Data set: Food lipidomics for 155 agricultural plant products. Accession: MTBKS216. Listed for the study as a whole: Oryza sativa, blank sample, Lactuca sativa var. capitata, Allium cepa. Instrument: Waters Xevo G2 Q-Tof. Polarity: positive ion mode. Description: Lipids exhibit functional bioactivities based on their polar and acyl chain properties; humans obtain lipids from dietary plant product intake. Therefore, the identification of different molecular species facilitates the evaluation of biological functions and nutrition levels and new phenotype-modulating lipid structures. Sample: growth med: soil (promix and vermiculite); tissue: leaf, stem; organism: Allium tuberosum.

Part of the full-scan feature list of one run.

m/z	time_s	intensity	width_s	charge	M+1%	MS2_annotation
419.314	206	4.6e3	10	-	-
429.312	206	3.9e3	8	-	-
567.418	208	1.2e4	8	-	-
585.427	208	1.1e4	10	1	42
740.519	208	8.8e3	8	1	49
459.359	208	7.0e3	8	-	-
549.408	208	2.0e3	9	-	-
724.496	208	1.8e3	10	-	-
834.537	210	9.1e4	11	1	52
613.480	210	4.8e4	16	-	-
775.534	210	1.3e4	8	1	54
784.545	210	8.1e3	12	1	52
826.601	210	2.8e3	11	1	46
322.267	210	1.7e3	10	2	34
956.617	212	1.9e5	10	-	-
760.510	212	1.3e5	7	1	47
571.470	212	8.7e4	7	-	-
743.484	212	7.4e4	7	1	44
850.543	212	1.2e4	7	1	48
778.535	216	2.5e5	8	1	49	PC 36:6, C44H76NO8P [M+H]+
573.485	216	1.2e5	8	1	40
746.501	216	3.9e4	10	-	-
1489.991	216	2.3e4	6	1	78
1523.025	216	1.2e4	6	-	-
1525.042	216	4.9e3	6	-	-
765.533	216	4.3e3	15	-	-
762.525	218	1.6e5	13	1	47	PG 34:3, C40H73O10P [M+NH4]+
790.546	218	5.6e3	8	1	44
837.553	220	3.4e4	13	1	36
568.425	220	3.0e4	9	1	52
726.504	220	2.4e4	17	-	-
766.537	220	1.8e4	9	1	58
551.422	223	9.7e4	7	1	43
852.557	223	5.6e4	9	1	50	PI 34:2, C43H79O13P [M+NH4]+
754.535	223	1.4e4	9	1	49
700.488	223	8.3e3	9	-	-
430.373	223	5.9e3	9	-	-
451.358	223	3.9e3	15	-	-
533.415	223	1.8e3	7	-	-
792.557	225	2.9e6	7	1	38
613.480	225	3.9e5	7	1	42	C39H64O5 [M+H]+
775.531	225	4.0e4	7	1	48
335.257	225	3.5e4	13	-	-
595.469	225	2.4e4	11	-	-
796.572	225	1.4e4	11	-	-
337.272	225	7.4e3	22	-	-
812.552	227	3.9e4	11	-	-
833.585	227	1.3e4	9	-	-
783.559	227	9.7e3	15	-	-
1477.032	227	2.8e3	9	1	100
1511.056	227	2.1e3	17	-	-
835.584	227	1.9e3	22	-	-
780.549	229	3.5e5	13	1	49	C44H78NO8P [M+H]+
764.539	229	7.5e4	6	-	-	PG 34:2, C40H75O10P [M+NH4]+
575.501	229	6.2e4	13	1	40
747.514	229	4.1e4	9	1	45
742.536	229	1.3e4	13	1	48
1492.044	229	1.1e4	15	1	54
1465.022	229	6.1e3	13	1	88
703.508	229	4.5e3	17	-	-
740.505	229	4.4e3	9	-	-
685.474	229	3.0e3	6	-	-
932.626	231	7.2e5	8	1	53
768.556	231	2.9e4	6	1	52
549.485	231	2.2e4	6	-	-
729.524	231	1.3e4	13	-	-
730.532	231	1.1e4	11	1	39
599.502	231	6.6e3	13	-	-
313.269	231	4.2e3	13	-	-
958.643	234	1.2e5	13	-	-
960.650	234	2.0e4	6	-	-
429.371	234	9.2e3	13	-	-
807.571	234	3.0e3	13	-	-
698.553	234	2.9e3	11	-	-
756.549	236	7.9e5	9	1	45	C42H78NO8P [M+H]+
551.501	236	5.7e4	7	1	41
723.514	236	2.6e4	7	-	-
1480.058	236	1.2e4	13	-	-
1513.099	236	8.8e3	7	1	55
808.547	236	4.7e3	11	-	-
892.561	236	4.1e3	9	-	-
850.594	236	3.0e3	13	-	-
334.266	236	2.0e3	11	-	-
794.572	238	7.4e5	7	1	48
714.502	238	1.0e5	7	1	45	PE 34:3, C39H72NO8P [M+H]+
615.495	238	1.0e5	7	1	45
1572.115	238	2.6e4	7	-	-
1565.123	238	1.8e4	7	-	-
1538.105	238	1.6e4	9	1	89
1496.061	238	1.6e4	7	1	79
1505.074	238	1.0e4	9	-	-
1533.091	238	6.8e3	9	1	98
782.876	238	5.8e3	7	-	-
1494.056	238	2.9e3	13	-	-
782.564	240	1.3e6	9	1	46
741.522	240	1.2e5	11	-	-
704.518	240	4.4e4	9	1	42
1469.050	240	2.4e4	7	1	98
744.549	240	2.4e4	9	1	42
766.553	240	2.3e4	9	-	-
1522.076	240	2.3e4	7	1	93
749.530	240	1.3e4	7	1	45
578.520	240	1.0e4	7	-	-
1518.058	240	8.9e3	15	-	-
687.492	240	8.9e3	9	-	-
1443.034	240	6.5e3	9	-	-
1427.005	240	5.1e3	7	1	109
1531.087	240	4.6e3	7	-	-
1455.024	240	4.4e3	9	-	-
1567.134	240	2.9e3	11	-	-
1526.098	240	2.2e3	15	-	-
934.641	242	2.4e5	6	1	54
840.614	242	3.3e3	19	-	-
732.551	244	2.6e4	10	1	39
322.265	244	6.2e3	8	-	-
826.591	244	2.8e3	10	-	-
690.502	244	1.7e3	8	-	-
808.581	246	2.2e4	13	-	-
1445.047	246	2.6e3	9	-	-
758.563	249	2.0e6	11	1	46
770.572	249	2.0e5	9	1	49
1516.120	249	9.7e4	7	1	92
592.498	249	1.4e4	7	-	-
1512.105	249	9.2e3	15	-	-
758.866	249	7.3e3	7	-	-
1540.118	249	7.2e3	9	1	88
573.485	249	3.8e3	6	-	-
753.544	249	3.4e3	11	-	-
1514.115	249	3.4e3	9	-	-
716.517	251	4.8e5	7	1	43	PE 34:2, C39H74NO8P [M+H]+
796.586	251	2.2e5	7	1	49
1474.073	251	6.4e4	7	1	83
1432.028	251	5.2e4	7	1	82
617.510	251	3.0e4	7	-	-
1495.069	251	1.4e4	9	-	-
1497.079	251	6.8e3	9	-	-
1537.115	251	5.6e3	9	1	107
619.519	251	5.4e3	7	-	-
816.617	251	3.7e3	15	-	-
760.469	251	1.8e3	17	-	-
1499.080	251	1.7e3	26	-	-
960.655	253	5.6e4	9	1	59
1500.084	253	7.0e3	9	1	84
577.513	253	4.6e3	11	-	-
599.503	253	3.4e3	7	-	-
758.709	253	2.8e3	13	-	-
1542.129	255	8.4e3	11	1	88
920.560	255	1.7e3	15	-	-
784.576	257	2.8e5	13	1	50
630.505	257	4.9e4	6	1	43	DG 36:6, C39H64O5 [M+NH4]+
936.654	257	3.4e4	6	-	-
742.531	257	2.2e4	10	1	47	C41H77NO8P+
822.601	257	2.0e4	6	-	-
579.530	257	1.7e4	6	-	-
751.540	257	7.4e3	6	-	-
746.561	257	6.0e3	8	-	-
706.530	257	4.1e3	15	-	-
923.513	257	2.8e3	8	-	-
924.514	257	2.7e3	6	-	-
430.377	261	8.7e4	11	-	-
810.592	261	5.4e4	9	1	48	PC 38:4, C46H84NO8P [M+H]+
431.382	261	4.2e4	6	-	-
429.370	261	3.8e4	9	-	-
594.514	261	6.5e3	7	-	-
732.549	261	6.1e3	11	1	40
731.529	261	2.4e3	15	-	-
772.584	263	1.6e5	7	1	50
313.273	263	8.0e3	9	-	-
735.565	263	2.9e3	9	-	-
962.668	266	2.4e4	10	1	57
536.163	266	7.9e3	7	1	53
907.514	268	4.5e5	8	1	72
912.528	268	3.3e3	6	-	-
906.508	270	9.1e3	10	-	-
569.429	270	1.9e3	9	1	45
760.578	271	1.1e5	14	1	47	PC 34:1, C42H82NO8P [M+H]+
798.601	271	5.8e4	9	1	52
620.528	271	4.0e3	10	-	-
773.576	271	2.5e3	8	-	-
839.630	271	2.5e3	10	-	-
632.520	274	6.5e4	6	1	47	DG 36:5, C39H66O5 [M+NH4]+
615.493	274	7.5e3	8	-	-
803.558	274	3.4e3	8	1	56
744.547	276	3.4e4	7	1	46
988.681	276	2.6e3	9	-	-
786.593	277	2.5e5	9	1	49	C44H85NO8P+
844.650	277	2.8e3	10	-	-
874.626	277	1.7e3	11	-	-
774.602	278	8.1e3	6	1	43
808.579	278	2.5e3	12	1	35
907.514	282	5.2e4	7	1	70
784.656	282	4.1e3	11	-	-
749.615	282	2.6e3	7	1	55
629.562	282	1.8e3	9	-	-
776.611	284	6.8e3	9	-	-
449.469	284	4.0e3	11	1	29
608.520	286	1.2e5	7	1	42
591.494	286	1.7e4	7	-	-
573.485	286	4.0e3	11	1	50
816.648	288	2.8e4	8	1	49
